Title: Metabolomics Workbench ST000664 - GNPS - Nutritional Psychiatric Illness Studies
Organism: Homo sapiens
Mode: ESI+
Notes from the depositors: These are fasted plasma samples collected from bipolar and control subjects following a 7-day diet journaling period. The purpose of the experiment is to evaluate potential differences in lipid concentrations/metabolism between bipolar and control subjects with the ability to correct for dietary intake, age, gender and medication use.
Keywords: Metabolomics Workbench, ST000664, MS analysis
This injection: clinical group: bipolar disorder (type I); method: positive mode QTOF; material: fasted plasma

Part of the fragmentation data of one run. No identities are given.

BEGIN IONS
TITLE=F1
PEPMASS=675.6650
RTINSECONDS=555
675.665 108
658.639 35
640.627 999
360.352 434
END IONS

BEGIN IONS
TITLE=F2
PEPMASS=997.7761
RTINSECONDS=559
997.776 999
937.581 57
504.424 53
488.433 106
446.382 23
445.366 331
430.379 235
429.372 744
END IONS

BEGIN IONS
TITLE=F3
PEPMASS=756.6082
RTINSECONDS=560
756.607 999
696.587 368
397.295 25
360.344 13
355.253 45
337.242 227
END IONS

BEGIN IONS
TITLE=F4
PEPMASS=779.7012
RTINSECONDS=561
762.647 193
761.631 58
744.625 999
743.620 40
732.589 31
726.603 94
697.607 135
680.614 65
492.346 83
474.329 157
473.325 74
462.292 40
369.352 35
238.045 38
237.045 69
222.049 80
221.047 115
122.082 317
END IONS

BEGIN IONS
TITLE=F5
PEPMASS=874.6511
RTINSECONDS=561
874.650 875
680.621 999
217.017 453
END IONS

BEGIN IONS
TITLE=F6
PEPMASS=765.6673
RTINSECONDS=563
765.670 596
703.609 77
680.622 999
580.542 34
59.063 68
END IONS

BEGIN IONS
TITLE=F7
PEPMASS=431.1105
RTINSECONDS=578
431.110 141
237.083 999
195.036 736
134.978 34
116.968 182
END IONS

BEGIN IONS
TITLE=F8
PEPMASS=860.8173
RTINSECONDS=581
860.810 501
843.705 179
601.519 92
587.462 42
575.502 225
573.485 138
549.486 999
547.470 70
59.063 33
END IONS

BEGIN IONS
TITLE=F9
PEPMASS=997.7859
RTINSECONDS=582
997.785 631
939.722 95
921.741 34
503.422 158
485.412 39
446.371 73
445.367 999
429.371 77
427.352 35
307.297 38
289.286 31
END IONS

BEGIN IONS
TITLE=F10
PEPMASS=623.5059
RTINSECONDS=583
606.610 68
587.581 67
567.454 44
567.432 120
565.063 87
511.378 104
429.313 171
429.107 253
371.052 999
353.214 380
353.042 130
328.997 83
297.150 347
255.137 103
241.086 392
199.075 369
195.048 38
195.036 103
END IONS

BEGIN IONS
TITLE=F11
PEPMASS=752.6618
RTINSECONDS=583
752.669 999
735.630 70
679.607 37
679.561 217
623.506 440
577.520 31
567.444 130
537.479 37
535.469 75
521.458 65
511.377 97
509.459 116
507.438 187
495.440 78
493.428 126
481.420 131
479.411 71
453.396 36
353.210 111
297.150 117
255.138 34
241.086 113
END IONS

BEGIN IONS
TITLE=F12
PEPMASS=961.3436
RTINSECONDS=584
961.336 999
944.766 25
944.739 25
926.744 16
650.557 14
650.522 226
649.517 384
615.491 40
431.316 47
430.372 22
369.352 21
339.288 17
59.063 66
END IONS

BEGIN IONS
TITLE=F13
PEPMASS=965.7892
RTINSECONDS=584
962.722 33
948.717 66
907.738 118
907.692 32
889.733 96
771.638 47
503.421 137
445.365 999
430.379 45
429.374 884
427.359 45
289.295 46
184.066 34
59.064 37
END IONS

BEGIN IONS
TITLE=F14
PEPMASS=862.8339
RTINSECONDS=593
862.827 551
845.708 63
603.536 134
589.487 38
577.520 164
575.500 999
549.486 189
547.463 35
END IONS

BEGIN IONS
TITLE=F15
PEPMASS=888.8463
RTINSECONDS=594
873.689 86
871.731 206
601.519 999
579.531 100
578.518 59
577.510 272
576.509 234
575.533 31
575.503 155
573.485 52
END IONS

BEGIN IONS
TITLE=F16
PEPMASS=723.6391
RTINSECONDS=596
723.638 999
705.749 13
705.714 8
663.465 6
608.575 10
59.062 102
END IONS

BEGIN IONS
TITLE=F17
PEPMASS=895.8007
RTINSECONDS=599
892.862 48
878.729 999
860.717 94
650.528 43
624.507 204
623.502 90
602.523 137
601.520 76
600.506 676
599.500 306
598.491 882
597.486 438
596.472 223
595.468 101
576.507 281
575.503 153
574.490 639
573.488 390
548.473 55
337.275 71
287.237 41
261.220 39
END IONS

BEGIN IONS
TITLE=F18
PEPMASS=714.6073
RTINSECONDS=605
714.602 443
551.494 33
385.343 62
369.351 999
367.337 103
161.135 54
147.116 32
END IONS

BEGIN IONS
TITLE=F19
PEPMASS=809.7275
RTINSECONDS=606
809.731 999
792.621 13
776.601 27
774.594 15
750.571 31
750.501 28
626.520 18
578.522 13
564.507 34
563.499 27
551.497 28
550.470 18
549.474 13
538.495 23
538.474 18
537.485 22
537.467 17
510.463 40
509.443 12
488.436 24
184.073 52
59.063 78
END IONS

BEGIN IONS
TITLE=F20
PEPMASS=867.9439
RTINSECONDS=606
809.591 398
807.681 354
807.659 133
612.879 347
611.886 732
608.529 154
580.531 506
579.836 150
579.545 112
579.520 332
578.502 150
565.808 296
564.797 999
563.815 143
563.792 895
561.492 332
559.469 258
554.504 275
549.471 182
546.441 146
535.470 504
109.108 98
END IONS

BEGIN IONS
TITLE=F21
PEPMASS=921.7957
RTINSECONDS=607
918.796 44
904.744 363
650.521 40
648.506 330
647.502 139
624.505 310
623.502 150
622.489 91
621.481 44
602.521 166
601.517 93
600.506 103
599.501 58
576.505 999
575.502 664
574.485 36
337.273 37
313.273 34
312.240 39
311.237 62
293.226 33
END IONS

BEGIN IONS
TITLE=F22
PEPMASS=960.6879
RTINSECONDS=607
960.679 999
952.715 29
943.804 39
916.690 27
902.748 93
902.715 159
901.681 36
878.724 49
875.705 768
638.525 32
END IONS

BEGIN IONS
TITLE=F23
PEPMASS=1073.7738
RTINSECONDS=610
1073.769 999
195.036 949
116.968 52
END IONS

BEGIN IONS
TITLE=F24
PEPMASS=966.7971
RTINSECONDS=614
966.799 999
949.782 34
505.433 19
504.429 47
503.420 28
489.436 151
488.432 120
446.373 62
445.365 57
431.383 111
430.378 332
429.374 216
111.093 18
59.063 35
END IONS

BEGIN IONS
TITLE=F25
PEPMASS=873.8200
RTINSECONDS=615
870.967 89
856.743 943
838.735 159
602.520 375
601.520 197
600.504 909
599.501 660
578.520 285
577.517 179
576.504 999
575.500 788
574.490 451
573.487 300
337.275 43
314.278 31
313.275 54
264.241 55
263.238 109
261.222 47
245.227 36
END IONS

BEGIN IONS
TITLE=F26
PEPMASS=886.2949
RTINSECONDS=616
886.293 999
878.720 61
868.835 39
867.831 85
614.890 35
613.891 311
612.886 34
582.839 51
581.835 637
580.826 51
END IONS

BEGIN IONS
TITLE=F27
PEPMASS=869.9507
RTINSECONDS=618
852.837 304
852.803 405
811.675 66
811.612 460
787.684 130
601.545 113
598.607 170
597.484 226
573.489 166
572.576 999
572.549 55
571.469 221
265.272 113
252.263 73
250.251 219
184.071 94
END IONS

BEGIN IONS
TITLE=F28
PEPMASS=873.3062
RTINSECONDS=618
856.744 323
855.740 217
838.731 42
602.520 89
601.517 125
600.505 460
599.501 774
578.521 116
577.517 184
576.504 541
575.500 999
574.491 156
573.486 242
263.237 49
END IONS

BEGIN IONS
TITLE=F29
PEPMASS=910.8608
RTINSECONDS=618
893.759 353
892.843 999
875.747 34
651.534 99
637.516 260
630.618 41
628.602 35
625.518 105
623.501 99
613.517 142
612.607 166
611.502 267
601.521 49
591.532 53
589.517 434
577.517 411
563.501 144
339.290 44
313.263 41
299.237 32
264.268 60
262.253 85
END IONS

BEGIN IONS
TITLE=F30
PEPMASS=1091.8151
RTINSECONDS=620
1091.807 186
1074.711 43
1031.767 39
927.735 123
903.733 56
237.083 999
195.037 130
END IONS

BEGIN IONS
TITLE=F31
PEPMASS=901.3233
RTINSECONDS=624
901.317 988
884.762 203
883.764 294
628.526 63
627.525 272
626.517 194
613.889 100
612.885 238
604.536 283
603.528 537
602.520 580
601.513 999
600.506 185
599.500 102
597.862 246
596.856 384
580.527 124
579.524 641
578.519 553
577.512 203
339.291 59
287.237 58
END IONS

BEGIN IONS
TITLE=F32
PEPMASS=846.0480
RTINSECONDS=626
828.833 284
828.801 67
788.617 33
579.544 56
575.520 279
575.485 209
573.492 361
573.461 56
566.570 110
549.492 272
549.475 82
547.486 81
546.562 353
369.352 999
313.291 103
193.196 48
184.077 126
END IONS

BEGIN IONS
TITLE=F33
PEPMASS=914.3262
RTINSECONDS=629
914.325 999
613.891 110
612.885 270
611.880 457
610.873 591
609.867 529
608.859 63
END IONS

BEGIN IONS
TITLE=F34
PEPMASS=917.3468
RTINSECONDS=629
917.343 844
614.896 136
613.891 765
612.884 999
611.880 218
610.895 34
END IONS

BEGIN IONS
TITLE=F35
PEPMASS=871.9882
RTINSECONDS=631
855.754 174
854.814 174
854.734 152
601.524 86
600.602 163
600.502 69
599.493 594
598.587 120
598.479 146
589.530 85
577.514 345
576.504 118
575.539 101
575.498 892
574.595 924
574.485 215
573.485 372
572.575 999
563.500 299
549.486 82
537.513 187
537.488 353
END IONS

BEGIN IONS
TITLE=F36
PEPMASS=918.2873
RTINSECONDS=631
614.897 248
613.889 999
612.884 252
611.894 36
END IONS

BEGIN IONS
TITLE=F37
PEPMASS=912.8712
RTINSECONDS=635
895.771 157
894.863 999
830.727 70
632.632 664
630.616 267
628.596 54
625.513 113
615.531 155
614.621 193
613.518 137
612.886 66
612.607 58
611.878 101
610.872 155
609.866 190
608.860 170
607.850 48
599.501 105
591.533 400
565.518 47
287.235 45
264.268 207
END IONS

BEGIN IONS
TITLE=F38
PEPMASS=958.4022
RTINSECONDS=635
955.777 104
955.326 242
941.812 172
940.773 86
883.805 100
577.512 108
100.113 524
59.062 999
END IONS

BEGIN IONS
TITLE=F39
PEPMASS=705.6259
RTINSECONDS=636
705.634 793
369.349 999
287.275 139
273.269 50
259.241 118
257.224 107
245.230 48
243.211 123
233.221 98
229.195 46
219.215 36
217.199 45
205.197 44
203.178 51
201.166 68
184.083 41
175.149 71
161.135 150
147.116 104
119.083 46
109.101 38
59.063 245
END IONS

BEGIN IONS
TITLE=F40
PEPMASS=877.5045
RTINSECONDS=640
874.981 45
860.775 117
604.535 773
603.531 764
580.533 101
579.531 77
578.518 901
577.515 999
576.505 117
575.502 79
265.253 56
END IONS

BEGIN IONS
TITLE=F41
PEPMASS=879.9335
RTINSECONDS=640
862.784 71
606.543 567
605.540 637
604.537 320
603.533 76
581.539 41
580.528 809
579.525 999
578.521 605
577.516 179
END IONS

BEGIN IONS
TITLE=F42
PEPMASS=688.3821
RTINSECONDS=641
671.573 40
397.224 32
369.349 999
259.238 41
247.245 47
243.213 51
175.151 37
161.130 32
147.119 48
END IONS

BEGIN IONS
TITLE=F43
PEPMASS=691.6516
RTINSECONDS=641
370.355 999
369.352 798
END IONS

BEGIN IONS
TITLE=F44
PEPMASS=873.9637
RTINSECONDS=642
870.954 41
857.751 79
856.849 215
856.750 458
815.705 63
603.523 49
602.513 73
601.518 481
600.616 98
600.498 628
599.501 271
578.522 128
577.522 395
576.602 96
576.505 999
575.501 674
574.595 507
574.495 223
573.495 50
370.348 50
369.355 53
252.266 61
END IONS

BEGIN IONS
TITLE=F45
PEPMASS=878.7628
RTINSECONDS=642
861.782 73
605.540 726
604.537 608
603.533 175
581.539 49
580.536 48
579.524 999
578.521 965
577.517 375
576.504 54
END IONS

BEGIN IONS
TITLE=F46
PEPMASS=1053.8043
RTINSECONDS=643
1053.798 999
605.545 95
603.530 135
601.515 81
195.035 978
116.967 41
END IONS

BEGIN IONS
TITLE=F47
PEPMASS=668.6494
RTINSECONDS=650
371.359 726
370.356 999
369.352 408
END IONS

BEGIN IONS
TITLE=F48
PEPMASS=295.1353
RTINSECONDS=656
237.085 999
195.037 965
152.989 30
134.979 78
116.969 538
END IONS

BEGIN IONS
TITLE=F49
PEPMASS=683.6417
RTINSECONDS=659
683.641 999
666.426 30
623.320 102
579.546 42
563.272 28
429.111 24
429.090 112
384.366 46
369.381 34
369.363 79
369.343 189
341.013 62
257.218 38
237.079 54
195.034 25
189.162 36
59.063 782
END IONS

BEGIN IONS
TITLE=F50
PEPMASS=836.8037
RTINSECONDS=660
836.797 591
819.775 139
591.572 32
577.517 137
565.550 41
563.538 999
551.500 73
537.522 419
END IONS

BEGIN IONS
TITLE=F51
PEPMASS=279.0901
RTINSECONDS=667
279.094 999
220.048 15
219.090 17
219.051 56
205.082 43
201.046 429
183.038 13
177.004 19
173.052 67
171.037 19
159.032 109
158.996 187
158.015 21
149.024 448
123.003 17
121.029 24
98.976 300
93.036 16
57.070 14
END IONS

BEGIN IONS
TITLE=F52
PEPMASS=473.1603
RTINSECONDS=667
279.092 160
237.083 999
195.036 751
116.967 134
END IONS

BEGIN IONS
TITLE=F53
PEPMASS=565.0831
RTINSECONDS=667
565.079 85
371.054 999
329.008 113
310.999 48
268.948 36
195.035 222
END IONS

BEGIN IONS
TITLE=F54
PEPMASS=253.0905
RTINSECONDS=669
253.091 105
195.037 999
134.979 68
116.969 711
114.952 31
59.063 437
END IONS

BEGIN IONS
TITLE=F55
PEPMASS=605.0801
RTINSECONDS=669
456.916 35
411.047 954
237.084 33
217.017 999
END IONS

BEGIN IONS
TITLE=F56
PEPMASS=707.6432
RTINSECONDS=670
369.346 605
195.032 293
59.084 121
59.069 536
59.062 999
END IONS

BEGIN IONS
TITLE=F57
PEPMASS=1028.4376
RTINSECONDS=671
1028.428 998
903.346 71
761.026 152
760.010 101
636.935 43
635.937 999
634.935 424
633.913 67
617.947 40
535.833 31
END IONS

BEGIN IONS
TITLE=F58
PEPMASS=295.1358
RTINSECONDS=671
295.136 34
237.083 999
195.036 946
134.978 58
116.968 518
END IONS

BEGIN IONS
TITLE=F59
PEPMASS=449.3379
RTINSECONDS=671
449.337 677
388.985 80
368.343 156
197.033 76
196.044 57
195.035 142
177.086 54
116.964 95
59.062 999
END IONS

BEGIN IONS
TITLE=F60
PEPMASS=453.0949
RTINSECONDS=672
453.092 447
259.064 999
217.019 311
195.044 38
END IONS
